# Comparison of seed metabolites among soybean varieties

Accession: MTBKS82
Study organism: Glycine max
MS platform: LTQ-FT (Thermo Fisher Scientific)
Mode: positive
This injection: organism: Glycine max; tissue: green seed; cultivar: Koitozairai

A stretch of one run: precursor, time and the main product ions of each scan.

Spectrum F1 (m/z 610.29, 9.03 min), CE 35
195.10,16;236.22,8;365.23,14;366.26,5;368.25,12;395.24,5;397.21,100;398.27,26;436.24,12;448.26,93;449.31,23;577.34,23;578.25,7;592.33,4

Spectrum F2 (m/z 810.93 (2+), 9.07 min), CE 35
666.16,25;680.16,90;681.13,17;722.66,26;736.42,100;737.06,88;738.00,14;787.86,18;788.53,19;793.23,15;1065.59,16;1164.59,23;1165.59,17;1221.63,14

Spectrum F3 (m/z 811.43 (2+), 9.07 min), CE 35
666.13,29;680.11,87;681.00,11;722.78,15;736.35,80;737.27,100;787.93,10;788.63,20;793.59,10;1065.55,13;1066.51,8;1164.58,31;1165.59,18;1221.69,14

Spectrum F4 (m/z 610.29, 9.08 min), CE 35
195.21,13;236.21,7;365.31,14;366.32,5;368.32,10;397.27,95;398.33,27;436.13,9;437.22,4;448.26,100;449.35,21;450.30,4;577.31,25;578.32,8

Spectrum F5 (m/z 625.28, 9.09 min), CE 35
195.12,3;353.49,3;363.30,3;381.27,8;395.26,13;396.27,5;411.42,8;413.19,56;414.28,9;450.40,3;593.37,10;594.35,6;607.28,100;608.30,30

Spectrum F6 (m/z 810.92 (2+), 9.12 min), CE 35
666.12,30;679.87,54;680.56,51;722.67,29;736.40,97;737.09,100;738.19,11;788.18,30;793.23,8;1065.57,16;1164.61,32;1165.63,17;1221.64,18;1222.68,10

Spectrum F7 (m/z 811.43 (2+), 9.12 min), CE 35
666.11,15;680.10,56;681.10,11;722.50,11;736.66,100;737.61,24;788.23,17;793.44,10;994.56,5;1065.57,9;1164.62,17;1165.65,11;1221.62,9;1222.56,5

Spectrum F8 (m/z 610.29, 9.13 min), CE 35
195.07,17;236.22,6;365.25,13;366.17,5;368.34,10;397.27,100;398.28,27;436.16,13;448.24,92;449.24,21;450.44,5;577.35,24;578.38,7;592.34,5

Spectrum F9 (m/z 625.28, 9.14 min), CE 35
195.19,5;321.35,2;381.23,7;395.28,17;396.52,4;411.29,9;413.27,60;414.36,13;448.33,2;593.45,22;594.31,9;607.41,100;608.33,44;609.65,2

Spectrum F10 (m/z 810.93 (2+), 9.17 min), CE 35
666.20,22;680.15,70;681.07,13;722.56,17;736.63,100;737.60,23;788.23,22;793.75,6;1065.63,9;1066.62,6;1164.58,20;1165.58,16;1221.60,9;1222.65,7

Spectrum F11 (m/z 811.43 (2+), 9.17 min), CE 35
666.18,27;679.84,57;680.55,56;722.67,25;736.36,95;737.10,100;737.96,11;788.18,35;793.24,11;1065.54,12;1164.62,32;1165.60,22;1221.64,17;1222.66,11

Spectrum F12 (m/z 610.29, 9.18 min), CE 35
195.17,16;236.22,8;365.31,10;366.30,6;368.14,12;396.40,10;397.33,100;398.34,24;436.28,14;448.22,87;449.24,23;577.31,21;578.35,7;592.38,5

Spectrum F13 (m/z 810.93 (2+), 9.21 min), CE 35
665.92,9;666.70,11;680.08,53;680.96,11;722.59,12;736.66,100;737.55,20;788.16,21;789.21,6;1065.43,6;1164.61,22;1165.61,12;1221.56,10;1222.65,7

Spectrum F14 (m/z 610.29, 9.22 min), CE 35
195.19,15;236.20,6;365.27,10;366.32,5;368.24,11;397.28,100;398.28,25;436.23,12;448.25,86;449.31,23;450.36,4;577.33,24;578.29,8;579.33,3

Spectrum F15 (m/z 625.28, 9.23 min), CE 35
195.02,7;354.35,5;363.48,4;381.46,6;395.34,24;411.32,6;412.58,5;413.28,48;414.23,14;448.44,5;593.41,13;594.36,5;607.31,100;608.45,43

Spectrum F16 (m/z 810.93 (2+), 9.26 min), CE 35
665.86,13;666.63,14;680.15,69;681.16,8;722.79,19;727.79,8;736.62,100;737.51,29;787.87,12;788.60,10;793.28,9;1164.62,24;1165.57,16;1221.66,10

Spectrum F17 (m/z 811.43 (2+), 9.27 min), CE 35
665.88,16;666.68,18;679.91,67;680.60,43;722.68,27;727.73,9;736.45,97;737.14,100;738.16,11;788.16,23;1065.59,10;1164.57,28;1165.60,25;1221.67,14

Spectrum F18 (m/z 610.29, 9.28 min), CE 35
195.21,15;236.19,9;365.21,15;366.24,4;368.29,11;395.49,4;397.25,100;398.31,28;436.06,11;448.23,95;449.35,19;577.36,30;578.35,6;592.37,4

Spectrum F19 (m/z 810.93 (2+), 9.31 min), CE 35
665.86,12;666.68,9;680.15,62;681.14,7;722.35,10;723.04,9;736.63,100;737.58,18;788.09,16;793.17,7;1065.59,9;1164.63,22;1165.59,8;1221.56,10

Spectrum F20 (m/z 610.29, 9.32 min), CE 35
195.13,14;236.20,7;365.32,14;366.29,5;368.25,9;397.31,100;398.32,20;436.24,13;448.26,90;449.27,19;450.34,4;577.32,20;578.31,8;592.39,4

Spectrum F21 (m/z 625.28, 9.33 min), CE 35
195.26,5;381.24,8;395.26,19;396.24,9;411.23,9;413.25,63;414.34,16;436.16,3;450.16,4;593.05,11;593.72,8;594.55,4;607.36,100;608.44,36

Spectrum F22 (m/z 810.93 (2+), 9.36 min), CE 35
665.89,8;666.54,11;680.13,53;680.99,14;722.61,12;736.65,100;737.61,22;788.57,11;793.34,10;1065.57,7;1164.72,20;1165.73,8;1221.69,9;1222.69,7

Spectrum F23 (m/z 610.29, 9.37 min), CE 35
195.11,15;236.22,8;365.19,11;366.27,4;368.33,9;397.27,100;398.33,25;436.20,14;437.26,4;448.26,98;449.28,24;450.30,4;577.31,24;578.33,9

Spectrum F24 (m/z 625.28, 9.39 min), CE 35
195.20,4;381.39,5;382.37,3;395.34,16;396.33,4;411.42,5;413.27,58;414.44,14;436.39,3;450.29,3;593.26,16;607.35,100;608.47,41;609.57,3

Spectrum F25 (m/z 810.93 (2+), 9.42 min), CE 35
666.14,13;679.87,35;680.60,28;722.56,16;727.64,6;736.64,100;737.69,14;788.19,17;793.92,10;994.49,6;1065.61,11;1164.56,19;1165.61,10;1221.64,8

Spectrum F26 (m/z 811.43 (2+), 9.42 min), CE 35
666.11,14;680.14,61;680.92,7;722.64,13;736.69,100;737.63,24;788.26,16;793.49,8;1065.58,10;1066.62,7;1164.63,17;1165.62,10;1221.59,6;1222.61,8

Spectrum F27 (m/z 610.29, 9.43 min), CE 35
174.16,5;195.20,17;236.19,7;365.41,13;368.40,9;396.25,8;397.30,97;398.29,24;436.29,13;448.25,100;449.23,23;450.37,6;577.32,26;578.29,9

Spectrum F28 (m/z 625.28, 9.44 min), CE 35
363.28,3;381.30,16;395.31,21;396.49,3;411.24,9;413.26,63;414.37,16;448.48,3;450.37,4;576.39,3;593.25,22;594.21,5;607.35,100;608.25,37

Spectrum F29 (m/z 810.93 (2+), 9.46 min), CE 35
665.83,12;666.59,13;680.11,61;681.13,13;723.10,9;736.66,100;737.58,19;787.90,12;788.62,8;793.24,8;1065.60,9;1164.63,16;1165.66,13;1221.67,11

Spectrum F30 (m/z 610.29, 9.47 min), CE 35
195.11,18;236.16,8;365.22,13;366.34,5;368.28,13;396.25,6;397.31,95;398.31,27;399.34,4;436.23,12;448.30,100;449.29,25;577.27,24;578.26,8

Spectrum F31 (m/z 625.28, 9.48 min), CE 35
195.12,4;321.23,4;381.25,9;382.35,2;395.30,19;396.37,10;411.27,7;413.28,48;414.24,10;593.37,13;594.34,6;607.35,100;608.36,39;609.38,3

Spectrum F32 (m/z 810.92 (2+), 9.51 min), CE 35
666.13,17;679.78,30;680.49,31;722.67,16;736.62,100;737.59,15;788.19,17;1065.39,6;1066.51,5;1164.63,17;1165.62,11;1166.72,5;1221.69,8;1222.58,5

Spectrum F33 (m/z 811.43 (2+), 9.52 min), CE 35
666.13,20;679.87,29;680.57,34;681.60,5;722.37,8;723.14,10;736.67,100;737.59,18;787.84,9;788.57,11;1065.54,8;1164.54,17;1165.60,10;1221.60,8

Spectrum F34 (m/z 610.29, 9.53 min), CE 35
195.08,14;236.30,6;365.25,11;366.37,5;368.25,9;395.35,4;396.42,9;397.28,100;398.26,20;436.11,15;448.27,90;449.29,21;577.28,24;578.38,9

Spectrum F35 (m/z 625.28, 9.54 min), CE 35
195.05,4;363.31,5;381.20,14;395.25,25;396.13,2;411.38,6;413.23,72;414.34,17;448.46,4;593.33,23;594.31,7;607.27,100;608.38,47;609.41,3

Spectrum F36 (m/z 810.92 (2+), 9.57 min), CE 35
665.97,11;679.84,31;680.59,24;722.36,8;722.97,6;736.63,100;737.58,18;788.11,12;793.26,9;1065.58,7;1164.64,17;1165.65,11;1221.58,8;1222.70,7

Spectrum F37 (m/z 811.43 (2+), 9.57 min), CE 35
666.20,16;680.10,56;681.10,12;722.76,15;736.62,100;737.54,20;787.91,11;788.69,7;793.19,7;794.03,8;1065.60,9;1164.59,19;1165.62,12;1221.61,11

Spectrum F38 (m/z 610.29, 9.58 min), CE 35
195.15,18;224.19,4;236.25,9;365.19,16;366.26,5;368.25,12;397.27,100;398.31,28;436.17,15;448.31,99;449.28,23;450.37,5;577.35,23;578.35,7

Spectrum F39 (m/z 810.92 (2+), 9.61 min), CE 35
666.12,33;680.11,100;681.07,16;722.67,28;727.69,11;736.35,90;736.96,62;737.60,29;788.21,18;793.64,10;1065.53,19;1164.60,30;1165.52,21;1221.72,12

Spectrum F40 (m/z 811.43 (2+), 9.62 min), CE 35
666.20,27;680.10,85;681.15,14;722.67,29;736.39,100;737.12,96;788.26,28;793.21,10;1065.57,16;1066.56,10;1164.69,36;1165.65,13;1221.69,13;1222.67,9

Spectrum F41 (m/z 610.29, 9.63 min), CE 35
195.10,18;236.22,8;365.26,15;368.33,9;395.39,4;397.24,100;398.27,24;436.22,12;448.22,96;449.24,27;450.28,4;577.38,20;578.45,9;592.36,4

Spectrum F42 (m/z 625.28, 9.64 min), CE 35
195.10,5;381.16,9;395.33,20;396.34,2;411.41,6;412.44,3;413.32,60;414.30,15;549.00,3;593.44,14;594.45,3;607.33,100;608.45,33;609.36,4

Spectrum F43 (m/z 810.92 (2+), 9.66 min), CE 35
666.13,28;680.11,90;681.19,18;722.63,27;727.72,10;736.37,91;737.09,100;788.11,30;793.01,9;994.50,11;1065.57,14;1164.60,37;1165.62,16;1221.64,12

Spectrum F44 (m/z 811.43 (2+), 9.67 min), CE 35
666.14,21;679.88,50;680.55,49;722.75,21;736.44,100;737.13,80;738.08,10;788.13,26;793.40,10;994.39,9;1065.55,14;1164.62,28;1165.66,18;1221.63,12

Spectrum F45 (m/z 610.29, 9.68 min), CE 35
195.05,16;236.32,9;365.30,17;366.38,5;368.39,11;397.27,99;398.26,26;399.20,4;436.21,12;448.31,100;449.27,21;450.37,4;577.33,23;578.30,8

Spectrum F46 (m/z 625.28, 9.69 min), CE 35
195.12,3;381.23,10;382.30,3;395.34,14;396.28,5;411.34,4;413.27,45;414.26,9;449.52,2;593.39,15;594.29,4;607.40,100;608.41,37;609.54,2

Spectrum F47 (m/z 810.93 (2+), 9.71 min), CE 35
666.18,15;680.10,63;681.07,10;722.66,17;736.67,100;737.57,16;787.98,8;788.78,7;793.27,9;1065.58,8;1164.53,20;1165.51,11;1221.62,7;1222.57,8

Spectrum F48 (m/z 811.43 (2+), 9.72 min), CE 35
666.17,30;667.22,10;679.85,58;680.58,60;681.52,13;722.71,28;736.36,100;737.11,97;738.02,10;788.17,23;1065.58,15;1164.63,33;1165.63,19;1221.58,11

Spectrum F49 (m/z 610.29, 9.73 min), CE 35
195.13,16;236.21,8;365.28,13;366.31,5;368.29,11;395.31,6;396.60,10;397.30,89;398.31,25;436.23,13;448.29,100;449.33,20;577.34,22;578.46,8

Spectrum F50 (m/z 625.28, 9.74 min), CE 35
195.04,4;363.30,2;381.46,6;395.24,20;396.26,4;411.39,8;412.38,2;413.29,41;414.28,8;448.32,2;593.30,14;594.29,4;607.32,100;608.42,30

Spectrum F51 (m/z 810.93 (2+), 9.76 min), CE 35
665.91,13;666.52,14;680.06,63;681.03,17;722.38,10;723.07,9;736.62,100;737.61,22;787.84,12;788.61,12;1065.52,10;1164.62,21;1165.61,11;1221.64,9

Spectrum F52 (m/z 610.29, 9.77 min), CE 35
195.11,17;236.20,7;365.29,13;366.18,5;368.31,11;395.21,5;397.25,100;398.33,25;399.37,4;436.27,10;448.22,92;449.29,19;577.33,18;578.31,7

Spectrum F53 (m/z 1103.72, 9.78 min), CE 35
485.38,16;486.25,7;607.28,11;647.38,24;648.46,7;665.33,100;666.39,38;834.53,8;892.52,11;893.46,7;1043.57,32;1044.48,16;1045.49,8;1083.60,24

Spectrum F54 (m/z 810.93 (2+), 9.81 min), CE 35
665.83,11;666.67,15;679.85,52;680.55,49;681.52,9;722.58,25;736.39,100;737.12,72;788.16,27;1065.54,15;1066.54,8;1164.59,27;1165.57,17;1221.66,13

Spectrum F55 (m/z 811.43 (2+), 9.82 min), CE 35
666.04,20;679.87,65;680.60,61;722.79,33;736.35,95;737.09,100;738.14,17;788.15,36;793.48,14;1065.58,16;1164.66,35;1165.65,17;1221.57,12;1222.63,9

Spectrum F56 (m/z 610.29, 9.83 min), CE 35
195.18,16;236.15,8;365.16,13;366.28,4;368.27,10;397.23,100;398.29,17;399.47,4;436.32,7;448.27,87;449.30,17;577.33,20;578.37,9;592.49,4

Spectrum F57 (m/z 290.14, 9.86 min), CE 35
90.10,3;143.10,8;161.10,100;162.09,6;175.19,1;201.16,7;272.19,8;273.17,1

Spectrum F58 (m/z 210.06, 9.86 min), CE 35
175.12,7;192.97,100;194.08,5

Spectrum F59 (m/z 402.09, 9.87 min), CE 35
127.20,9;129.31,8;173.92,7;205.21,57;210.08,44;222.89,10;224.40,7;274.44,11;361.05,10;365.18,11;366.61,40;383.03,100;384.11,15;384.88,21

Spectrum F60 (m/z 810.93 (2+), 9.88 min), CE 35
666.17,24;679.83,64;680.56,58;722.70,30;736.33,78;737.13,100;787.99,13;788.62,14;793.96,17;1065.56,13;1164.62,37;1165.59,19;1221.63,12;1222.59,12

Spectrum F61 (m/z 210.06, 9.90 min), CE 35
174.96,7;192.97,100;194.04,5

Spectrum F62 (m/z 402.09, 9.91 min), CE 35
174.16,5;175.09,13;205.11,100;210.12,57;228.73,8;240.29,27;244.09,10;251.29,18;338.37,5;365.03,11;371.28,17;383.13,17;385.09,22;387.86,18

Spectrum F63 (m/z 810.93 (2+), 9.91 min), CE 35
666.04,12;680.12,60;681.11,12;722.77,13;736.65,100;737.58,20;788.09,14;793.16,8;1065.61,9;1164.58,19;1165.53,13;1166.57,4;1221.65,7;1222.69,5

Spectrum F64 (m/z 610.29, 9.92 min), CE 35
195.14,15;236.27,10;365.23,13;366.36,4;368.27,11;396.71,13;397.36,100;398.36,25;436.14,14;448.24,100;449.34,27;450.28,5;577.34,21;578.28,11

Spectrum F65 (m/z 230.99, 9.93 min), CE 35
128.10,18;130.21,22;142.23,100;144.29,19;146.89,21;148.04,33;185.30,27;186.22,19;194.44,16;199.58,23;212.30,51;213.22,48;214.13,26;221.32,17

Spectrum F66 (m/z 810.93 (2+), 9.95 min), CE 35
666.11,13;679.89,35;680.59,26;722.60,19;736.60,100;737.58,16;787.88,12;788.68,8;793.25,10;1065.59,8;1066.60,7;1164.60,15;1165.61,8;1166.64,7

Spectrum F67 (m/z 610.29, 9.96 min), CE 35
195.20,20;236.19,7;365.23,13;366.19,6;368.29,13;396.48,8;397.34,100;398.34,27;399.32,4;436.12,15;448.26,99;449.34,24;577.35,25;578.32,9

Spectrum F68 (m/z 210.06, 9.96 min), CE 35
174.97,7;192.96,100;194.00,4

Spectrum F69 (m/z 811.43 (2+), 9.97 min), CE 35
665.79,8;666.53,7;680.10,49;681.06,15;722.40,6;723.11,8;736.65,100;737.58,19;788.17,15;793.22,8;1065.48,8;1164.63,19;1165.65,9;1221.68,9

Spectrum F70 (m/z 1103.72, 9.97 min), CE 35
485.40,16;486.38,10;607.36,11;647.27,18;665.34,100;666.34,35;667.48,6;892.40,13;893.61,9;1043.43,35;1044.53,21;1045.54,8;1083.70,16;1084.69,16

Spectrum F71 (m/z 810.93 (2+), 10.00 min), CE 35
666.18,32;679.83,50;680.55,42;722.62,22;727.62,9;736.37,95;737.07,100;788.09,30;793.15,9;1065.55,11;1066.55,9;1164.64,27;1165.66,20;1221.60,14

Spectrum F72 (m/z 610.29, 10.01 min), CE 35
195.24,16;236.15,8;365.37,12;366.34,6;368.33,10;395.42,4;397.19,94;398.28,26;436.21,15;448.31,100;449.28,24;450.32,4;577.31,25;578.43,7

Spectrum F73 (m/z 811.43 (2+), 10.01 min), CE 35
665.87,8;666.59,10;680.15,57;681.18,11;722.37,9;723.23,12;736.64,100;737.60,21;787.83,8;788.59,8;1065.53,10;1164.62,19;1165.57,13;1221.68,7

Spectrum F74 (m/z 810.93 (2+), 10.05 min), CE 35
665.85,16;666.63,24;680.11,100;681.10,20;722.59,25;727.81,17;736.37,98;737.10,98;788.09,31;793.23,16;1065.51,14;1164.62,33;1165.62,23;1221.57,13

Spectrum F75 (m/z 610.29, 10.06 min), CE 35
195.18,20;236.20,9;365.33,12;366.28,5;368.26,10;395.40,4;396.56,11;397.30,100;398.38,26;436.21,16;448.29,95;449.33,27;577.31,29;578.25,9

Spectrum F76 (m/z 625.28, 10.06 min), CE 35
195.29,4;381.19,9;382.22,3;395.36,25;396.45,5;411.22,6;413.26,62;414.36,14;448.14,5;593.40,13;594.26,6;607.32,100;608.35,31;609.41,4

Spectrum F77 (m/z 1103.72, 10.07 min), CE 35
485.32,11;486.36,10;607.32,10;632.54,8;647.32,16;665.37,100;666.32,29;667.26,9;834.30,8;892.53,12;1043.51,32;1044.50,18;1083.57,19;1084.63,20

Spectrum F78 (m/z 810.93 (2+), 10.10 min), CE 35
665.97,9;666.68,8;680.11,57;681.07,8;722.71,17;736.64,100;737.58,23;788.16,19;793.77,8;1065.54,9;1066.62,7;1164.57,19;1165.59,14;1221.62,9

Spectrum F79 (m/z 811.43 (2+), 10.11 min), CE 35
665.89,10;666.57,11;680.11,52;681.15,14;722.70,18;736.67,100;737.61,24;788.18,17;789.16,6;793.23,7;1065.59,8;1164.60,16;1165.57,13;1221.81,6

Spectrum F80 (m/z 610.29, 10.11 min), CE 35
195.12,16;236.30,8;365.26,13;366.32,4;368.30,10;397.27,100;398.37,22;399.30,4;436.17,16;448.27,93;449.33,23;450.38,5;577.31,23;578.50,9

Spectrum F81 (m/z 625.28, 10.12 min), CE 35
195.20,4;381.25,6;395.33,15;396.33,5;411.30,5;412.65,5;413.28,51;414.41,13;450.41,3;591.33,3;593.32,12;607.38,100;608.38,39;609.33,3

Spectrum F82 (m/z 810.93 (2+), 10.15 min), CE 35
666.11,14;680.08,54;681.16,10;722.41,4;723.10,8;736.65,100;737.55,17;788.18,15;1065.43,7;1066.52,4;1164.61,15;1165.70,11;1221.64,7;1222.59,7

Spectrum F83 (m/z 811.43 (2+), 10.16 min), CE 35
665.86,8;666.57,8;680.13,55;681.00,10;722.67,14;736.63,100;737.59,16;787.98,11;788.76,10;793.20,13;1065.51,9;1164.58,15;1165.59,12;1221.61,9

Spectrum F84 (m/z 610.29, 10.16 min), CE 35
195.14,16;236.15,9;365.26,14;366.31,4;368.32,11;396.34,5;397.26,96;398.24,28;436.17,12;448.29,100;449.24,24;450.27,4;577.29,24;578.32,7

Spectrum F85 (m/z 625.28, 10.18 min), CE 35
195.27,5;381.32,8;382.28,3;395.32,9;396.47,3;411.36,4;413.21,50;414.28,10;450.32,2;593.26,11;594.38,3;607.35,100;608.39,30;609.41,3

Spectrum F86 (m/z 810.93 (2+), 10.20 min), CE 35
666.15,21;679.84,33;680.59,38;722.63,18;736.67,100;737.62,21;787.94,7;788.58,12;793.32,7;1065.52,9;1164.58,21;1165.61,14;1221.65,10;1222.63,8

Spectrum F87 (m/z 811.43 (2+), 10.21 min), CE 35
666.09,16;679.78,25;680.53,33;722.65,10;727.60,5;736.62,100;737.62,18;788.17,14;793.29,8;1065.61,6;1164.68,13;1165.64,9;1221.65,7;1222.66,5

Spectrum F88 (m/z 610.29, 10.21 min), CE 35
195.22,14;236.20,8;365.27,14;366.34,5;368.22,12;395.45,5;396.70,21;397.32,93;398.33,31;436.19,17;448.25,100;449.24,24;577.32,31;578.37,11

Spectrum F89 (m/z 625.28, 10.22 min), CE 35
195.18,4;324.21,3;354.37,4;381.37,8;395.32,15;396.35,5;411.34,6;413.21,55;414.24,11;593.28,15;594.40,6;607.36,100;608.39,37;609.45,2

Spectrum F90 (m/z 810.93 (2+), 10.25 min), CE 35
666.09,24;680.08,77;681.04,21;722.65,13;723.54,9;736.38,78;737.10,100;788.23,27;793.17,13;1065.64,13;1164.56,27;1165.61,16;1221.57,10;1222.68,9

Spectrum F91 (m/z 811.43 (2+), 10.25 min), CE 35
666.16,13;679.84,33;680.58,32;722.75,16;736.65,100;737.62,20;788.19,14;793.29,6;794.19,5;1065.46,8;1066.61,6;1164.63,17;1165.64,10;1221.62,8
